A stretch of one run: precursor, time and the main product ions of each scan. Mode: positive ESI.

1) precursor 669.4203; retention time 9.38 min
Product m/z | Abundance (%)
107.9614 | 4
144.0745 | 4
164.1095 | 3
181.0543 | 6
280.9958 | 5
295.0454 | 6
297.2202 | 4
315.0469 | 4
320.2503 | 3
330.0905 | 5
344.2173 | 4
349.2238 | 4
353.2072 | 4
356.6867 | 6
359.0850 | 4
365.1373 | 7
391.2696 | 5
394.3502 | 3
404.0964 | 4
404.1484 | 5
407.1988 | 5
428.9349 | 5
435.4015 | 5
459.2916 | 5
477.3321 | 4
487.8334 | 4
498.8445 | 4
500.9003 | 4
509.9830 | 5
528.8464 | 5
544.9677 | 3
567.7289 | 5
582.9903 | 4
590.4962 | 4
622.0395 | 4
669.4163 | 100

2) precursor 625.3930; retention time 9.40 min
Product m/z | Abundance (%)
204.9737 | 3
245.9398 | 3
246.9798 | 3
255.9266 | 4
269.9440 | 3
287.9459 | 5
290.9312 | 3
292.9303 | 5
308.9373 | 3
329.9526 | 4
331.9543 | 6
333.9472 | 5
343.2248 | 3
351.9626 | 3
373.9590 | 4
388.8994 | 3
391.9760 | 3
393.9674 | 12
394.9670 | 3
413.9789 | 5
415.9793 | 4
455.9875 | 8
475.9958 | 12
476.9930 | 6
477.9903 | 6
479.9984 | 3
494.0092 | 3
496.9927 | 3
513.2828 | 3
540.0046 | 16
541.0060 | 6
558.0114 | 6
619.0919 | 3
622.0283 | 100
623.0314 | 38
625.3913 | 24

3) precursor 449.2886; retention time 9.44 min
Product m/z | Abundance (%)
127.0379 | 9
140.0727 | 10
146.1073 | 11
156.0824 | 9
160.9911 | 10
186.0587 | 9
214.9186 | 9
215.1054 | 8
216.0258 | 8
223.8618 | 8
243.9430 | 8
250.1049 | 7
252.9298 | 7
275.0129 | 9
283.2756 | 9
284.8790 | 7
288.2345 | 9
295.1069 | 6
300.9027 | 10
316.0686 | 6
320.9844 | 6
325.2343 | 10
332.2127 | 8
332.9423 | 7
337.1674 | 14
345.1188 | 10
363.2415 | 7
364.1904 | 6
366.9606 | 8
383.1592 | 11
387.1431 | 12
399.3217 | 8
406.2315 | 8
407.0703 | 8
421.2454 | 7
449.2854 | 100

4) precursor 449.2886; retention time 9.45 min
Product m/z | Abundance (%)
121.0382 | 7
156.0772 | 9
158.9547 | 7
171.0624 | 7
173.0832 | 7
203.9490 | 8
223.0883 | 7
253.1008 | 8
266.9505 | 10
281.9106 | 12
283.2659 | 7
298.8831 | 7
299.2066 | 9
337.1633 | 7
342.2410 | 8
359.2460 | 13
363.1771 | 8
369.1255 | 9
369.9442 | 7
374.8293 | 8
377.1988 | 8
389.1270 | 10
398.9956 | 11
400.4440 | 10
409.2294 | 7
419.1729 | 7
423.1469 | 7
424.2120 | 8
428.0244 | 7
429.0709 | 8
430.3250 | 10
435.6797 | 11
437.1890 | 7
446.3749 | 8
447.3134 | 8
449.2857 | 100

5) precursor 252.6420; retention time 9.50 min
Product m/z | Abundance (%)
96.0898 | 11
97.9934 | 11
98.9750 | 13
105.0694 | 13
109.1004 | 8
118.9198 | 30
120.9331 | 10
134.1008 | 10
135.0751 | 9
136.9306 | 100
142.9754 | 12
145.0460 | 11
149.1250 | 11
151.0341 | 10
151.1148 | 8
154.9401 | 26
154.9755 | 10
156.1121 | 9
158.9397 | 11
170.0388 | 12
172.9535 | 16
174.9432 | 14
191.1758 | 13
192.9626 | 10
194.9332 | 14
195.1470 | 11
199.1151 | 14
201.1055 | 10
210.9664 | 10
213.9773 | 12
214.9797 | 9
215.1755 | 8
217.0333 | 10
228.9225 | 10
230.9513 | 9
237.2260 | 10

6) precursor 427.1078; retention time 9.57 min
Product m/z | Abundance (%)
105.0321 | 14
154.9406 | 10
161.0239 | 10
162.9872 | 12
179.0030 | 19
179.9688 | 10
198.0213 | 15
201.0208 | 12
211.1367 | 11
215.0221 | 12
219.0286 | 7
221.0657 | 8
237.0391 | 10
243.0610 | 9
263.0209 | 10
281.0258 | 9
297.1138 | 11
298.9107 | 8
303.9138 | 7
304.0713 | 9
320.8169 | 12
336.1785 | 11
339.9952 | 8
345.1448 | 9
362.1273 | 14
365.1365 | 7
367.2314 | 10
370.1280 | 7
381.0963 | 20
382.2677 | 11
385.8676 | 8
393.6866 | 11
393.8924 | 8
405.1894 | 8
425.3314 | 8
427.1055 | 100

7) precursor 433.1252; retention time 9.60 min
Product m/z | Abundance (%)
105.0286 | 9
141.9753 | 7
163.0680 | 9
164.0765 | 7
177.1790 | 8
180.9554 | 8
183.0227 | 11
203.0180 | 8
209.0252 | 6
225.0487 | 6
233.1455 | 8
234.0946 | 8
236.9411 | 6
243.0642 | 15
252.1045 | 7
253.8931 | 10
278.2437 | 9
283.0983 | 7
314.0058 | 7
344.1363 | 7
350.9294 | 9
360.9998 | 10
365.0039 | 10
365.1365 | 100
365.1978 | 6
366.1363 | 22
371.1934 | 6
376.1716 | 8
392.7041 | 9
392.8973 | 9
396.9552 | 9
404.1686 | 7
414.0630 | 7
414.1278 | 8
427.2345 | 6
431.2299 | 6

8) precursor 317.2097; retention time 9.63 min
Product m/z | Abundance (%)
105.0714 | 9
107.0843 | 9
111.9072 | 10
127.1277 | 10
129.0671 | 9
133.0978 | 7
135.1190 | 12
143.0349 | 9
150.0622 | 9
158.9198 | 9
161.0618 | 8
163.1472 | 7
179.0062 | 8
183.1142 | 8
185.1342 | 9
186.9230 | 9
198.9017 | 10
207.9619 | 8
209.1029 | 8
241.1535 | 8
251.9339 | 9
258.2753 | 9
259.0338 | 9
264.0031 | 11
266.9246 | 11
273.2238 | 10
275.1285 | 12
279.1673 | 9
281.1226 | 14
297.0453 | 8
299.2032 | 16
301.2121 | 11
302.1711 | 8
302.2196 | 8
311.0222 | 10
317.2079 | 100

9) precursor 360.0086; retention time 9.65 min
Product m/z | Abundance (%)
105.0342 | 30
139.1063 | 5
161.9901 | 4
163.0747 | 100
164.0776 | 4
179.0009 | 11
197.0133 | 6
219.0316 | 5
232.9267 | 5
240.0949 | 7
248.0101 | 5
253.0818 | 4
261.0746 | 7
268.1062 | 6
271.1323 | 4
281.1927 | 6
291.9530 | 6
295.0865 | 5
299.1654 | 5
301.1053 | 22
301.2143 | 4
302.1071 | 5
310.1700 | 5
317.0601 | 5
319.6666 | 6
321.1816 | 4
322.1729 | 5
324.1872 | 5
336.1712 | 5
338.0641 | 4
339.1774 | 5
340.1451 | 5
341.1779 | 4
343.1474 | 6
346.7068 | 9
358.3645 | 4

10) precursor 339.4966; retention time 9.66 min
Product m/z | Abundance (%)
104.9919 | 4
105.0325 | 100
134.0708 | 6
135.0057 | 8
160.9886 | 11
163.0748 | 80
164.0781 | 6
170.1530 | 10
170.9561 | 9
177.1657 | 12
178.9982 | 6
180.0729 | 11
193.9951 | 5
199.0954 | 11
206.0263 | 5
215.0266 | 8
252.0412 | 7
267.8553 | 8
269.1402 | 12
282.9207 | 10
291.0491 | 12
295.0850 | 8
301.1825 | 4
305.2127 | 5
314.0163 | 8
318.1702 | 8
318.8877 | 10
319.1614 | 9
321.3233 | 9
332.1439 | 10
337.1717 | 9
337.2083 | 9
337.3070 | 6

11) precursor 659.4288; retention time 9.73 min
Product m/z | Abundance (%)
262.9241 | 3
300.0921 | 4
320.2540 | 4
323.2062 | 3
324.1945 | 4
329.2017 | 5
337.0951 | 3
339.8488 | 3
341.2084 | 100
341.2566 | 3
341.6754 | 4
342.2085 | 17
343.2173 | 8
357.1752 | 3
360.2212 | 3
365.1361 | 24
366.1400 | 4
366.1664 | 3
367.1476 | 6
373.1860 | 3
383.1243 | 5
408.9036 | 3
411.8187 | 5
450.1927 | 4
463.8197 | 3
479.2387 | 3
509.2374 | 3
547.0886 | 3
575.3130 | 5
582.0154 | 4
601.0863 | 4
607.0195 | 4
612.8882 | 4
616.1804 | 5
645.3826 | 3
648.7542 | 4

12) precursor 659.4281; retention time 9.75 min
Product m/z | Abundance (%)
142.9444 | 9
313.2198 | 13
320.0581 | 9
320.1899 | 9
325.2129 | 10
326.2146 | 9
327.2315 | 20
339.2471 | 9
341.0787 | 12
341.2087 | 100
342.2097 | 11
343.2188 | 23
359.2115 | 9
361.2250 | 11
365.1341 | 27
366.1302 | 9
401.8792 | 10
403.2888 | 13
422.8360 | 9
430.9406 | 10
436.8771 | 11
445.2573 | 10
447.8817 | 12
475.9549 | 10
476.7889 | 9
530.3718 | 9
531.8441 | 10
559.6445 | 9
560.9541 | 11
571.1580 | 16
592.0014 | 10
609.1199 | 10
616.1740 | 9
635.0847 | 12
641.0015 | 10
657.7678 | 9

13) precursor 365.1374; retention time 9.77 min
Product m/z | Abundance (%)
105.0286 | 2
138.1035 | 2
152.9528 | 3
163.0318 | 2
169.9714 | 3
171.0083 | 3
180.9821 | 3
203.1342 | 2
210.8939 | 2
214.9245 | 2
243.0998 | 2
254.1405 | 3
280.1787 | 2
282.2082 | 2
282.8940 | 2
297.1757 | 1
305.2441 | 3
309.1964 | 2
317.1062 | 2
322.1769 | 3
323.1941 | 3
325.2085 | 11
327.1359 | 2
327.1899 | 5
327.2306 | 14
332.1657 | 3
335.1467 | 3
341.2331 | 3
342.2448 | 2
345.2521 | 3
346.1994 | 3
350.2735 | 3
363.2076 | 2
363.2672 | 1
365.1352 | 100

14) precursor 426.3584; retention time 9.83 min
Product m/z | Abundance (%)
131.0873 | 4
188.9830 | 6
204.2392 | 5
227.1285 | 5
237.1587 | 4
249.9478 | 5
253.1009 | 6
258.2274 | 7
265.1005 | 6
265.1361 | 6
269.9474 | 6
277.2093 | 5
288.2380 | 5
305.8738 | 5
309.2804 | 4
314.0869 | 7
320.1971 | 6
328.9563 | 6
332.2094 | 7
337.2063 | 12
340.6709 | 7
355.1949 | 6
357.2170 | 6
361.1397 | 6
367.2964 | 8
369.2169 | 4
379.8398 | 6
389.1823 | 6
395.7586 | 4
399.4254 | 6
400.8904 | 4
404.9212 | 6
405.1855 | 5
407.1870 | 10
424.3049 | 5
426.3571 | 100

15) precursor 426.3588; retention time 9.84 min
Product m/z | Abundance (%)
129.0761 | 6
144.1032 | 5
157.1333 | 5
185.0584 | 6
216.1137 | 5
234.8686 | 5
258.9090 | 5
280.9225 | 5
283.2624 | 6
289.9706 | 5
298.2093 | 5
302.9259 | 5
313.2010 | 6
315.0117 | 7
317.1842 | 5
319.1865 | 5
323.2277 | 5
330.9373 | 7
333.2512 | 9
337.1972 | 7
338.2142 | 7
339.1518 | 5
350.8213 | 6
354.0381 | 6
365.1393 | 6
367.2843 | 12
369.2672 | 5
371.1895 | 5
372.1372 | 6
382.9997 | 5
387.1863 | 5
388.1150 | 5
401.1574 | 6
406.2719 | 5
412.2870 | 5
426.3565 | 100

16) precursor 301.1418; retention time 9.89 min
Product m/z | Abundance (%)
106.0673 | 11
109.1018 | 8
131.0462 | 8
133.1070 | 9
137.1299 | 14
146.1050 | 8
149.0546 | 9
156.9812 | 9
161.0947 | 7
161.1326 | 8
167.9149 | 8
171.1176 | 9
175.0713 | 8
175.1108 | 9
175.1477 | 10
176.0655 | 7
186.0642 | 9
196.1021 | 8
204.1084 | 8
215.1435 | 9
227.1765 | 7
238.2234 | 8
240.1996 | 9
257.2318 | 8
259.1877 | 10
259.9220 | 9
260.1338 | 9
261.9087 | 7
275.1499 | 8
277.9318 | 8
283.2088 | 12
285.2156 | 8
297.0625 | 8
299.1345 | 10
299.3411 | 9
301.1406 | 100

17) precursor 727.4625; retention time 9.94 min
Product m/z | Abundance (%)
120.0811 | 7
137.1322 | 7
175.0765 | 9
213.1135 | 6
226.9424 | 7
262.9241 | 6
297.1207 | 7
343.2285 | 5
353.1548 | 7
365.1330 | 6
388.2874 | 6
392.1599 | 7
420.8861 | 5
453.3017 | 6
459.4281 | 6
462.8642 | 5
472.1688 | 6
524.3116 | 5
542.9069 | 7
560.1765 | 5
596.4646 | 6
601.0910 | 5
603.7825 | 9
642.3625 | 7
644.8315 | 5
653.0801 | 6
655.4880 | 8
667.8973 | 5
676.9233 | 5
680.9890 | 5
681.1968 | 5
698.5826 | 6
724.5416 | 6
725.5087 | 7
725.5598 | 5
727.4583 | 100

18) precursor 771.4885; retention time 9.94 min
Product m/z | Abundance (%)
206.9672 | 6
301.1376 | 7
343.2322 | 6
383.1787 | 6
422.0956 | 5
425.7999 | 6
432.2181 | 7
444.9339 | 6
475.8202 | 7
483.1983 | 6
483.4040 | 10
488.7306 | 5
489.2719 | 5
491.3034 | 8
497.8583 | 5
528.8328 | 5
534.7946 | 7
538.8062 | 7
560.9823 | 9
569.7129 | 8
581.6985 | 8
591.1203 | 5
606.7448 | 7
624.9042 | 7
637.8762 | 5
641.1677 | 6
650.2960 | 7
676.7370 | 7
684.9053 | 9
685.3898 | 5
725.6510 | 9
726.1175 | 5
738.7964 | 6
757.9057 | 6
768.4287 | 7
771.4891 | 100

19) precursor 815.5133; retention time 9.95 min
Product m/z | Abundance (%)
184.0782 | 18
243.9430 | 12
259.9351 | 9
301.1272 | 14
302.1434 | 12
304.9763 | 17
439.0845 | 9
471.8865 | 19
475.1216 | 9
478.9118 | 13
498.9380 | 16
504.8500 | 12
523.2503 | 11
525.0273 | 14
525.2690 | 11
527.0311 | 12
552.3238 | 10
567.4919 | 10
593.1398 | 10
593.2416 | 12
597.1550 | 13
599.1555 | 11
607.8728 | 11
615.2355 | 13
644.0029 | 11
657.0023 | 9
662.8920 | 9
699.7614 | 12
701.7001 | 13
725.1739 | 10
758.0153 | 10
781.5093 | 9
793.0348 | 9
811.5978 | 9
813.6800 | 10
815.5144 | 100

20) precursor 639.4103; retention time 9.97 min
Product m/z | Abundance (%)
115.0363 | 7
199.1010 | 5
214.1174 | 5
257.2209 | 6
287.1442 | 5
296.0822 | 8
304.1463 | 5
313.2197 | 7
323.1971 | 10
325.2057 | 6
335.2668 | 5
338.2141 | 8
338.9758 | 7
341.2025 | 6
342.2484 | 5
349.8676 | 5
352.1495 | 6
364.2695 | 6
365.0988 | 6
365.1382 | 5
375.1936 | 6
387.1823 | 6
393.2089 | 5
411.8264 | 6
422.8728 | 5
486.4366 | 8
527.3784 | 6
535.0984 | 6
553.1239 | 6
553.2924 | 6
553.3392 | 5
559.8327 | 6
564.8211 | 5
596.9167 | 6
603.3278 | 6
639.4061 | 100

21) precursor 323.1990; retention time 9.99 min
Product m/z | Abundance (%)
117.9598 | 14
157.9076 | 10
183.2085 | 11
187.1516 | 9
206.8699 | 11
208.9446 | 16
215.0558 | 10
233.0725 | 15
233.1910 | 8
235.1706 | 11
243.2081 | 15
246.9394 | 8
261.1876 | 13
264.2690 | 10
265.1490 | 13
265.2722 | 13
266.9019 | 12
277.8753 | 11
281.1827 | 5
281.8439 | 8
283.1636 | 13
285.1815 | 12
285.2184 | 8
285.2823 | 8
287.2418 | 13
287.9542 | 6
289.2186 | 8
292.9026 | 8
303.2346 | 17
304.2314 | 22
305.2454 | 8
306.2707 | 13
307.2588 | 12
321.2234 | 13
321.2877 | 9
323.1998 | 100

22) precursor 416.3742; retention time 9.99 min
Product m/z | Abundance (%)
127.0357 | 10
145.1060 | 9
157.0610 | 8
221.0864 | 8
222.8685 | 7
225.0576 | 13
225.1740 | 9
255.0550 | 8
266.0702 | 10
279.8860 | 9
284.2408 | 8
297.2774 | 65
298.2801 | 17
313.2032 | 13
327.2331 | 8
349.9272 | 8
351.1941 | 12
354.8999 | 9
356.9462 | 9
357.2132 | 9
359.2020 | 7
367.9565 | 12
370.1664 | 8
373.2126 | 8
374.1810 | 12
378.2745 | 12
378.3010 | 10
378.8279 | 9
389.4295 | 10
393.1853 | 8
393.9157 | 9
411.6972 | 11
413.9333 | 9
414.2330 | 8
414.3545 | 17
416.3710 | 100

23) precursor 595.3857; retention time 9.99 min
Product m/z | Abundance (%)
155.0695 | 11
183.0980 | 13
215.0967 | 13
232.0891 | 9
246.1113 | 8
278.9844 | 11
288.1433 | 10
293.1512 | 12
293.9628 | 12
323.1933 | 20
325.2093 | 12
327.2312 | 43
328.2274 | 10
355.0648 | 9
373.8975 | 14
380.9420 | 12
390.9627 | 8
404.9170 | 8
427.8640 | 10
449.1840 | 12
466.2101 | 12
470.2409 | 10
474.9394 | 11
480.7996 | 9
499.5072 | 11
502.8889 | 9
509.2778 | 16
510.3023 | 8
513.1431 | 9
518.2863 | 11
538.5430 | 8
546.3067 | 9
576.8511 | 9
579.3920 | 10
592.4130 | 9
595.3815 | 100

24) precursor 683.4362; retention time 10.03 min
Product m/z | Abundance (%)
156.0773 | 2
186.0913 | 2
214.1200 | 2
230.1135 | 2
243.1200 | 2
254.0516 | 3
263.0919 | 2
303.1440 | 3
327.2243 | 6
328.2238 | 2
343.1142 | 3
365.1240 | 4
366.1377 | 2
375.1994 | 3
375.8897 | 2
377.8911 | 3
379.1506 | 5
380.1454 | 2
380.2780 | 2
381.1242 | 3
395.7229 | 3
403.9005 | 2
413.9373 | 3
492.2744 | 3
493.8742 | 2
550.9402 | 2
557.3022 | 2
560.7372 | 2
568.8535 | 2
600.9349 | 2
605.8970 | 2
639.1435 | 2
640.2005 | 2
644.0232 | 2
648.2068 | 2
683.4324 | 100

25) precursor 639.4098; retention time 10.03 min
Product m/z | Abundance (%)
155.0645 | 3
173.0757 | 3
184.0743 | 3
227.1194 | 3
228.0712 | 3
232.0890 | 3
243.1200 | 3
265.1490 | 4
282.1848 | 3
297.9240 | 3
305.2475 | 3
312.9416 | 3
323.1934 | 4
327.2280 | 15
328.2258 | 5
328.6891 | 3
336.3062 | 4
337.1040 | 7
339.9402 | 3
341.2073 | 3
344.2100 | 3
368.2199 | 3
385.9928 | 4
396.8877 | 4
420.2291 | 3
421.2251 | 3
460.8839 | 3
494.1175 | 4
523.2776 | 3
533.4286 | 4
553.3026 | 5
573.3193 | 3
577.0566 | 4
579.0711 | 3
589.0898 | 3
639.4052 | 100

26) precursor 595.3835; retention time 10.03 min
Product m/z | Abundance (%)
170.9588 | 5
186.0913 | 4
199.0999 | 5
200.0964 | 4
214.1113 | 4
215.0879 | 4
243.1200 | 5
244.1296 | 4
263.9675 | 4
275.1120 | 5
293.2061 | 4
309.0598 | 5
325.2129 | 4
327.2273 | 28
328.2332 | 5
331.1690 | 5
364.9429 | 5
375.1917 | 4
389.2857 | 4
432.0899 | 4
443.1307 | 4
462.9456 | 4
469.2315 | 4
481.7470 | 4
491.1976 | 5
509.2527 | 4
511.2828 | 5
520.0004 | 3
524.2979 | 4
532.4362 | 7
541.1741 | 3
549.8151 | 5
551.3795 | 4
574.0439 | 3
593.3483 | 4
595.3804 | 100

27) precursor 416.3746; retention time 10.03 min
Product m/z | Abundance (%)
95.0857 | 13
102.0879 | 9
136.0089 | 10
149.0206 | 9
171.9647 | 8
212.8638 | 7
240.1624 | 10
248.9827 | 8
251.0970 | 7
260.9593 | 9
266.8791 | 14
276.8941 | 8
284.2784 | 13
295.1925 | 7
297.2305 | 9
297.2790 | 100
298.2806 | 24
299.2905 | 12
310.1034 | 10
318.1667 | 11
324.2087 | 7
327.2312 | 12
330.8938 | 13
331.2124 | 8
334.9026 | 6
341.1963 | 12
350.9741 | 12
372.7747 | 10
372.8976 | 10
372.9668 | 10
374.9296 | 10
381.9331 | 7
395.2083 | 10
406.1955 | 10
414.3524 | 9
416.3730 | 98

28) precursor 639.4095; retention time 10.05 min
Product m/z | Abundance (%)
170.0881 | 2
174.0458 | 2
186.0831 | 2
200.0964 | 3
201.1252 | 2
226.9454 | 2
228.1643 | 2
232.0952 | 2
271.1519 | 4
287.1476 | 2
303.1371 | 2
323.2007 | 2
327.2301 | 6
328.2386 | 3
336.1967 | 2
337.1036 | 9
339.1901 | 3
339.2250 | 2
340.1921 | 3
359.0926 | 2
364.8174 | 2
417.9149 | 2
433.1160 | 2
456.9701 | 2
469.8999 | 2
494.0865 | 2
519.2790 | 2
547.8288 | 2
547.9919 | 2
553.1473 | 2
553.3047 | 4
563.4645 | 2
602.5068 | 2
622.0170 | 3
635.3303 | 2
639.4070 | 100

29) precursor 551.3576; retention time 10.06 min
Product m/z | Abundance (%)
142.0535 | 5
171.0629 | 7
186.0804 | 4
208.9388 | 6
218.9167 | 6
223.0111 | 5
250.1742 | 4
270.9815 | 4
283.0044 | 8
299.1481 | 6
303.1613 | 7
308.0355 | 5
325.9778 | 5
328.1445 | 5
334.9098 | 4
339.0711 | 4
342.2079 | 6
343.2086 | 7
343.2654 | 4
356.2922 | 5
374.9642 | 5
402.8771 | 4
451.3250 | 4
461.8757 | 5
465.2498 | 10
465.4368 | 4
465.7928 | 5
466.2538 | 9
480.2673 | 5
487.1392 | 5
493.9670 | 5
503.4737 | 4
511.8500 | 4
523.3277 | 8
533.0287 | 5
551.3533 | 100

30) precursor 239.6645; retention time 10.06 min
Product m/z | Abundance (%)
121.0470 | 19
136.0629 | 22
137.0456 | 23
140.0538 | 18
140.0963 | 20
143.0658 | 19
149.0716 | 18
153.0562 | 23
154.1106 | 20
156.8914 | 22
165.1034 | 31
166.0704 | 19
169.0903 | 22
174.0799 | 20
175.0978 | 21
181.0879 | 18
182.0892 | 51
189.1068 | 22
190.1110 | 18
196.1057 | 22
197.0842 | 24
204.1206 | 40
218.1348 | 100
221.1112 | 21
225.1430 | 72
226.0708 | 24
236.1330 | 19

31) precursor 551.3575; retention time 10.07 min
Product m/z | Abundance (%)
139.0734 | 5
155.0645 | 4
189.0924 | 5
218.0812 | 6
250.1773 | 6
253.1483 | 5
258.0705 | 6
287.1374 | 4
287.1610 | 4
291.1272 | 4
303.1370 | 4
306.1347 | 4
310.8958 | 5
327.1897 | 5
327.9065 | 5
328.2237 | 4
328.2490 | 4
339.1956 | 4
348.9263 | 5
352.9827 | 5
358.1955 | 5
359.2433 | 4
367.9411 | 4
405.3335 | 5
424.2001 | 5
424.8107 | 5
426.2024 | 4
431.3123 | 7
465.2455 | 14
466.2400 | 4
467.2590 | 4
483.1326 | 4
491.1661 | 4
504.8454 | 4
532.1514 | 6
551.3533 | 100

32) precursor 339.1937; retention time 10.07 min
Product m/z | Abundance (%)
128.9834 | 9
135.0866 | 13
142.8373 | 9
159.0827 | 11
160.9205 | 15
163.0125 | 8
165.0567 | 9
189.9088 | 12
198.1893 | 11
217.9372 | 12
222.9308 | 10
240.9402 | 12
247.1207 | 12
247.9473 | 9
253.0913 | 9
263.1629 | 10
265.1310 | 9
275.8882 | 10
278.2170 | 11
288.1567 | 9
295.1958 | 9
297.2202 | 11
298.0751 | 12
299.1717 | 9
299.1980 | 11
308.9093 | 9
311.1520 | 9
319.3285 | 10
324.2452 | 8
328.6710 | 14
331.2196 | 10
334.1490 | 12
336.9196 | 9
337.1054 | 16
337.2271 | 10
339.1926 | 100

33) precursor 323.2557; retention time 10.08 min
Product m/z | Abundance (%)
135.1167 | 44
136.9272 | 35
140.9219 | 50
153.0365 | 59
159.0751 | 49
179.1154 | 47
181.1025 | 53
188.9227 | 45
189.1033 | 36
189.1553 | 44
190.1667 | 48
190.9579 | 36
203.1682 | 27
206.8784 | 49
215.9264 | 77
217.1916 | 48
219.1317 | 41
237.0452 | 23
257.2277 | 62
259.2036 | 55
276.2420 | 49
285.2150 | 46
287.2401 | 94
290.6794 | 56
292.1264 | 46
298.0407 | 41
302.9777 | 39
303.2292 | 100
304.2330 | 52
305.2474 | 48
306.1034 | 43
307.2599 | 55
309.1752 | 52
313.1457 | 33
313.6707 | 50
321.1805 | 56

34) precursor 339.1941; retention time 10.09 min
Product m/z | Abundance (%)
101.9472 | 11
128.1079 | 12
149.0035 | 12
149.0934 | 8
163.0735 | 16
217.9784 | 10
218.0283 | 8
230.1587 | 11
233.0694 | 11
254.9246 | 10
254.9469 | 7
257.1602 | 11
261.1136 | 8
281.9541 | 14
285.8708 | 8
291.9874 | 12
292.7016 | 13
294.9702 | 9
298.9416 | 7
299.2066 | 7
303.2861 | 11
309.1332 | 10
313.2091 | 5
316.0934 | 5
317.7373 | 13
320.1862 | 8
324.2481 | 11
325.6580 | 6
326.7148 | 15
337.1013 | 24
337.1790 | 10
337.2283 | 14
337.2777 | 9
339.1915 | 100

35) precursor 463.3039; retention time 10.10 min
Product m/z | Abundance (%)
113.0195 | 11
140.0797 | 10
150.1304 | 7
171.0576 | 8
188.0566 | 8
207.1017 | 7
216.0963 | 7
217.0684 | 6
218.1812 | 7
219.0639 | 7
219.9987 | 7
220.8940 | 7
267.2336 | 9
269.9011 | 7
271.2371 | 9
280.2057 | 9
321.1984 | 6
365.4068 | 10
377.1995 | 7
380.1577 | 8
384.0128 | 9
386.0122 | 13
386.3094 | 7
405.2975 | 7
409.2697 | 8
414.6907 | 9
419.3441 | 8
432.1891 | 6
432.9217 | 7
439.1720 | 7
439.9189 | 7
441.7700 | 8
443.2898 | 10
451.4518 | 10
461.2770 | 7
463.2998 | 100

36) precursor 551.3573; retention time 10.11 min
Product m/z | Abundance (%)
111.0435 | 2
127.0379 | 2
155.0744 | 3
156.9163 | 2
170.0907 | 2
171.0622 | 2
179.0008 | 2
188.0620 | 2
199.0928 | 4
200.0963 | 3
214.1141 | 2
216.1077 | 2
258.2944 | 2
259.1122 | 2
272.1622 | 3
287.1453 | 3
295.1992 | 2
349.2163 | 3
350.8509 | 2
352.8631 | 2
361.2037 | 2
409.8899 | 2
425.2115 | 3
426.2311 | 2
462.2525 | 2
465.2356 | 3
466.2494 | 2
486.1995 | 3
491.9255 | 2
494.3253 | 2
496.5047 | 3
518.0958 | 2
524.8630 | 2
548.3505 | 4
549.3622 | 2
551.3547 | 100

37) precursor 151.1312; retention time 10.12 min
Product m/z | Abundance (%)
91.0539 | 2
94.0657 | 2
104.0437 | 1
106.0625 | 2
107.0760 | 1
109.0871 | 1
115.0512 | 2
117.0020 | 3
118.0624 | 2
120.0804 | 13
121.0830 | 3
122.0951 | 3
123.0968 | 2
132.9440 | 1
134.0957 | 40
134.9889 | 1
135.1040 | 100
136.1078 | 15
137.1098 | 2
146.0881 | 1
149.1235 | 2
151.1308 | 27

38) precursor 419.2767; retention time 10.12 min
Product m/z | Abundance (%)
107.9675 | 6
149.0278 | 5
160.0808 | 8
179.0141 | 6
217.9636 | 5
228.0981 | 7
250.1773 | 10
254.9373 | 11
272.2147 | 8
283.2608 | 8
285.2788 | 6
285.8405 | 7
298.2675 | 7
305.9502 | 10
305.9746 | 6
318.9161 | 6
321.8657 | 8
322.7411 | 7
327.2329 | 7
331.2050 | 7
335.1866 | 7
335.9485 | 5
339.2799 | 8
340.1896 | 8
357.2318 | 6
362.0591 | 6
379.0099 | 6
379.2346 | 7
394.0735 | 5
397.1929 | 9
398.2804 | 6
409.1811 | 8
416.3628 | 7
417.2275 | 9
417.3820 | 6
419.2727 | 100

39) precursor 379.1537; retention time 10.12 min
Product m/z | Abundance (%)
136.9272 | 31
138.0590 | 66
144.9285 | 81
146.8926 | 74
159.9373 | 67
204.8880 | 37
217.1622 | 98
220.9147 | 77
237.8701 | 39
238.1434 | 45
251.1131 | 67
304.3128 | 34
322.6588 | 67
331.2123 | 30
333.8980 | 33
339.1877 | 100
341.2062 | 66
342.2447 | 27
350.9441 | 39
353.8694 | 49
354.1428 | 87
355.1885 | 53
361.1546 | 58
363.2301 | 31
363.3174 | 74
376.2662 | 72
376.3605 | 55

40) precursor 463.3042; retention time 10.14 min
Product m/z | Abundance (%)
127.0379 | 12
135.0011 | 5
136.9272 | 6
156.0738 | 8
171.0640 | 6
177.0226 | 6
186.0831 | 6
188.0702 | 6
188.9255 | 5
205.0647 | 6
214.9128 | 6
215.1141 | 6
243.1137 | 5
247.1238 | 6
260.0790 | 6
269.9538 | 5
275.0690 | 5
286.9924 | 6
328.0759 | 5
347.0848 | 6
350.8472 | 5
371.8759 | 5
375.1723 | 5
377.1892 | 8
407.9702 | 5
413.2370 | 5
419.2789 | 6
428.1933 | 7
430.3764 | 9
437.8301 | 6
441.1637 | 6
442.8080 | 6
442.8373 | 7
448.3761 | 7
460.3200 | 6
463.3019 | 100

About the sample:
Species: Streptococcus vestibularis
Acquired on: maXis
Material: biofilm extract
Data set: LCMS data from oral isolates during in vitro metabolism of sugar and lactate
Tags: oral bacteria
Accession: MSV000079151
